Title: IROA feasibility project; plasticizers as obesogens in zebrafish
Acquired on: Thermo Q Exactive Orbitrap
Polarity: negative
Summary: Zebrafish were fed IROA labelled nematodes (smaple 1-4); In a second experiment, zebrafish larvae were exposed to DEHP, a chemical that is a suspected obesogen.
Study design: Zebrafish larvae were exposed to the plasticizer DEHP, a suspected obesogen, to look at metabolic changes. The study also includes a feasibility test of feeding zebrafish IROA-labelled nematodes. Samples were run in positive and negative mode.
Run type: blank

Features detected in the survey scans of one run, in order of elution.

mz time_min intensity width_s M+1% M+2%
92.025 8.02 3.4e4 3 - -
96.960 8.02 2.6e4 3 - -
226.966 8.03 8.0e3 6 - -
159.980 8.04 6.7e3 2 - -
92.025 8.04 3.5e4 3 - -
318.830 8.04 5.3e3 2 - -
226.928 8.04 1.1e4 87 - -
92.007 8.05 3.6e4 2 - -
121.030 8.05 3.0e4 32 - -
440.888 8.06 1.1e4 129 - -
92.007 8.07 4.0e4 3 - -
72.992 8.08 3.3e4 9 - -
91.030 8.08 9.7e3 3 - -
166.022 8.08 7.2e3 10 - -
168.989 8.08 1.4e4 4 - -
96.960 8.09 2.6e4 37 - -
176.952 8.09 1.1e4 146 - -
212.979 8.11 1.3e4 4 - -
188.913 8.11 6.7e3 2 - -
96.032 8.15 5.4e3 1 - -
213.963 8.16 8.4e3 2 - -
312.942 8.16 7.6e3 2 - -
92.007 8.17 4.2e4 8 - -
82.971 8.17 1.3e4 53 - -
104.953 8.18 2.5e4 36 - -
100.004 8.19 4.0e4 4 - -
144.943 8.20 5.9e3 3 - -
326.903 8.20 5.5e3 7 - -
90.999 8.20 1.0e4 5 - -
112.999 8.22 2.9e4 12 - -
72.992 8.22 2.5e4 1 - -
80.974 8.23 2.2e4 25 - -
74.024 8.23 6.7e3 1 - -
128.035 8.23 8.6e3 15 - -
91.029 8.23 7.8e3 5 - -
128.010 8.24 6.2e3 5 - -
78.958 8.24 1.2e4 12 - -
98.024 8.24 2.2e4 19 - -
186.113 8.24 8.7e3 2 - -
75.008 8.26 1.6e4 17 - -
100.004 8.27 3.3e4 5 - -
172.868 8.27 6.6e3 8 - -
133.052 8.27 6.6e3 1 - -
304.914 8.27 3.7e4 196 - -
92.025 8.27 2.4e4 6 - -
92.007 8.28 4.0e4 5 - -
188.933 8.28 6.8e3 1 - -
149.047 8.28 6.8e3 3 - -
576.864 8.32 5.9e3 3 - -
102.949 8.33 1.5e4 247 - -
94.925 8.33 6.7e3 2 - -
159.980 8.33 6.5e3 5 - -
98.035 8.33 5.5e3 2 - -
247.119 8.34 1.5e4 3 - -
92.007 8.35 3.7e4 2 - -
78.958 8.35 1.3e4 3 - -
90.999 8.38 9.7e3 2 - -
92.007 8.39 3.9e4 4 - -
72.992 8.39 1.9e4 4 - -
78.958 8.40 1.1e4 7 - -
136.910 8.41 7.9e3 10 - -
302.899 8.43 6.0e3 1 - -
372.902 8.44 1.4e4 117 - -
102.019 8.44 6.9e3 4 - -
92.025 8.46 2.5e4 7 - -
175.062 8.46 6.8e3 3 - -
187.097 8.46 1.1e4 6 - -
107.044 8.46 6.6e3 4 - -
166.062 8.46 5.9e3 3 - -
92.928 8.47 8.8e3 32 - -
92.007 8.49 4.1e4 5 - -
100.004 8.50 2.4e4 29 - -
96.009 8.50 6.3e3 3 - -
361.223 8.51 1.6e4 2 - -
481.266 8.51 6.9e3 2 - -
118.966 8.51 5.9e3 3 - -
172.868 8.51 6.9e3 11 - -
178.949 8.52 3.3e4 243 - -
219.893 8.52 1.2e4 8 - -
90.998 8.53 1.0e4 6 - -
144.992 8.53 6.8e3 4 - -
92.007 8.54 4.0e4 5 - -
129.030 8.55 7.0e3 4 - -
144.943 8.56 5.4e3 2 - -
91.030 8.56 7.0e3 3 - -
168.989 8.56 6.4e3 6 - -
257.034 8.56 6.4e3 2 - -
198.989 8.56 5.8e3 3 - -
195.064 8.57 2.0e4 3 - -
326.903 8.57 6.1e3 8 - -
238.878 8.58 7.1e3 4 - -
78.958 8.59 9.4e3 3 - -
130.984 8.60 7.7e3 11 - -
92.007 8.61 4.1e4 4 - -
112.999 8.61 2.8e4 13 - -
164.836 8.61 6.8e3 9 - -
180.923 8.61 6.0e3 2 - -
95.025 8.63 1.0e4 15 - -
149.047 8.63 7.0e3 2 - -
80.974 8.64 2.1e4 131 - -
